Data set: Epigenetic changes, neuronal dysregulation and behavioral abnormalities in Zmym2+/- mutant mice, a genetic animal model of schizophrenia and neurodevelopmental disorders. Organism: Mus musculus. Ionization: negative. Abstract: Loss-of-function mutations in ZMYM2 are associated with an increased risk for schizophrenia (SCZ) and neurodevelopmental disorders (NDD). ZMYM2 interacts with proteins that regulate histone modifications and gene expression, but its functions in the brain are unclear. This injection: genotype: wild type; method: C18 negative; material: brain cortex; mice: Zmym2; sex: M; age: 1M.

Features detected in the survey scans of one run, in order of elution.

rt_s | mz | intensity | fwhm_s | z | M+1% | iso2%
694 | 118.918 | 1.0e6 | 2 | - | - | -
694 | 592.290 | 2.9e6 | 3 | 1 | 26 | 6
694 | 584.319 | 9.5e5 | 4 | 1 | 31 | -
694 | 502.292 | 6.9e5 | 3 | 1 | 30 | -
694 | 625.307 | 6.8e5 | 4 | 1 | 27 | 9
694 | 680.246 | 6.2e5 | 4 | 1 | 39 | 19
694 | 610.265 | 3.9e5 | 3 | 1 | 35 | -
694 | 586.335 | 3.8e5 | 3 | 1 | 36 | -
694 | 622.332 | 5.7e5 | 4 | 1 | 34 | -
695 | 239.067 | 1.8e6 | 4 | 1 | 12 | -
695 | 122.976 | 1.0e6 | 2 | - | - | -
695 | 676.304 | 5.5e5 | 4 | 1 | 34 | 13
696 | 269.212 | 8.1e5 | 3 | 1 | 22 | -
696 | 121.999 | 7.5e5 | 24 | - | - | -
697 | 112.985 | 7.3e5 | 3 | - | - | -
698 | 590.344 | 7.7e5 | 2 | 1 | 33 | 7
698 | 122.976 | 9.1e5 | 2 | - | - | -
698 | 118.927 | 8.4e5 | 7 | - | - | -
698 | 271.227 | 3.9e5 | 3 | 1 | 17 | -
700 | 118.918 | 1.9e6 | 6 | - | - | -
700 | 243.899 | 4.4e5 | 18 | - | - | -
701 | 112.985 | 8.9e5 | 8 | - | - | -
701 | 114.934 | 2.0e6 | 20 | - | - | -
701 | 122.976 | 8.8e5 | 2 | 1 | 4 | -
703 | 295.227 | 7.3e5 | 3 | 1 | 22 | -
703 | 580.360 | 3.8e5 | 3 | 1 | 37 | -
703 | 556.316 | 3.6e5 | 3 | - | - | -
703 | 638.275 | 7.3e5 | 3 | 1 | 40 | 11
704 | 583.335 | 9.2e5 | 3 | 1 | 28 | -
704 | 122.976 | 8.7e5 | 2 | - | - | -
704 | 118.927 | 8.3e5 | 2 | - | - | -
704 | 634.332 | 4.8e5 | 3 | 1 | 31 | -
704 | 106.041 | 3.6e5 | 1 | - | - | -
705 | 526.292 | 1.1e6 | 3 | 1 | 29 | 6
705 | 271.227 | 3.4e5 | 3 | 1 | 19 | -
705 | 122.976 | 8.5e5 | 8 | - | - | -
705 | 221.154 | 6.1e5 | 3 | 1 | 13 | -
706 | 343.227 | 3.5e5 | 3 | 1 | 27 | -
707 | 118.918 | 1.9e6 | 8 | - | - | -
707 | 269.212 | 8.3e5 | 9 | 1 | 17 | -
707 | 112.985 | 8.9e5 | 1 | - | - | -
710 | 118.927 | 8.7e5 | 5 | - | - | -
710 | 241.180 | 3.8e5 | 3 | 1 | 15 | -
710 | 112.985 | 9.1e5 | 5 | - | - | -
711 | 233.154 | 2.4e6 | 3 | 1 | 17 | -
711 | 243.196 | 5.9e5 | 3 | 1 | 16 | -
712 | 118.927 | 8.4e5 | 2 | - | - | -
713 | 438.298 | 5.7e5 | 2 | 1 | 24 | -
713 | 112.985 | 8.8e5 | 2 | - | - | -
713 | 271.227 | 4.6e5 | 3 | 1 | 19 | -
714 | 118.927 | 7.8e5 | 3 | - | - | -
714 | 319.227 | 1.4e6 | 3 | 1 | 22 | 3
714 | 528.308 | 1.5e6 | 3 | 1 | 30 | 5
714 | 546.280 | 8.4e5 | 3 | 1 | 26 | 5
715 | 578.217 | 9.1e5 | 3 | 1 | 39 | 12
715 | 112.985 | 7.8e5 | 2 | - | - | -
715 | 122.976 | 8.6e5 | 3 | - | - | -
716 | 118.918 | 1.5e6 | 3 | - | - | -
716 | 536.207 | 6.3e5 | 3 | 1 | 32 | 10
716 | 504.270 | 5.6e5 | 3 | 1 | 28 | -
717 | 122.976 | 8.3e5 | 1 | - | - | -
718 | 638.275 | 2.2e6 | 3 | 1 | 39 | 10
718 | 583.335 | 2.7e6 | 3 | 1 | 28 | 6
718 | 634.332 | 1.3e6 | 4 | 1 | 35 | 7
718 | 580.360 | 1.3e6 | 4 | 1 | 33 | 6
718 | 556.316 | 1.1e6 | 3 | 1 | 26 | 33
718 | 618.306 | 7.9e5 | 4 | 1 | 31 | -
718 | 506.323 | 1.0e6 | 4 | 1 | 28 | 6
718 | 112.985 | 7.4e5 | 2 | - | - | -
718 | 89.024 | 7.2e5 | 12 | - | - | -
719 | 122.976 | 1.0e6 | 3 | - | - | -
721 | 122.976 | 8.9e5 | 4 | - | - | -
722 | 118.927 | 8.2e5 | 1 | - | - | -
722 | 319.227 | 1.9e6 | 3 | 1 | 20 | 2
722 | 112.985 | 1.0e6 | 5 | - | - | -
722 | 269.212 | 7.3e5 | 3 | 1 | 17 | -
722 | 243.899 | 3.8e5 | 29 | - | - | -
723 | 118.918 | 1.9e6 | 11 | - | - | -
723 | 89.024 | 7.0e5 | 2 | - | - | -
723 | 129.976 | 4.7e5 | 79 | - | - | -
724 | 118.927 | 8.5e5 | 2 | - | - | -
725 | 271.227 | 4.5e5 | 3 | 1 | 17 | -
725 | 122.976 | 8.4e5 | 1 | - | - | -
725 | 89.024 | 6.9e5 | 3 | 1 | 4 | -
727 | 112.985 | 9.5e5 | 1 | 1 | 3 | -
727 | 122.976 | 8.3e5 | 2 | 1 | 4 | -
728 | 114.934 | 1.9e6 | 106 | - | - | -
728 | 112.985 | 8.6e5 | 1 | - | - | -
728 | 89.024 | 6.7e5 | 2 | - | - | -
729 | 616.360 | 4.8e5 | 3 | 1 | 34 | 9
729 | 297.243 | 6.0e5 | 3 | 1 | 22 | -
730 | 269.212 | 6.8e5 | 4 | 1 | 18 | -
730 | 89.024 | 7.1e5 | 1 | - | - | -
730 | 118.927 | 8.6e5 | 3 | - | - | -
731 | 319.227 | 1.2e6 | 3 | 1 | 24 | 3
731 | 89.024 | 6.6e5 | 1 | - | - | -
732 | 122.976 | 8.2e5 | 3 | - | - | -
732 | 112.985 | 9.1e5 | 4 | - | - | -
733 | 466.293 | 4.9e5 | 3 | 1 | 28 | -
734 | 118.918 | 1.7e6 | 3 | - | - | -
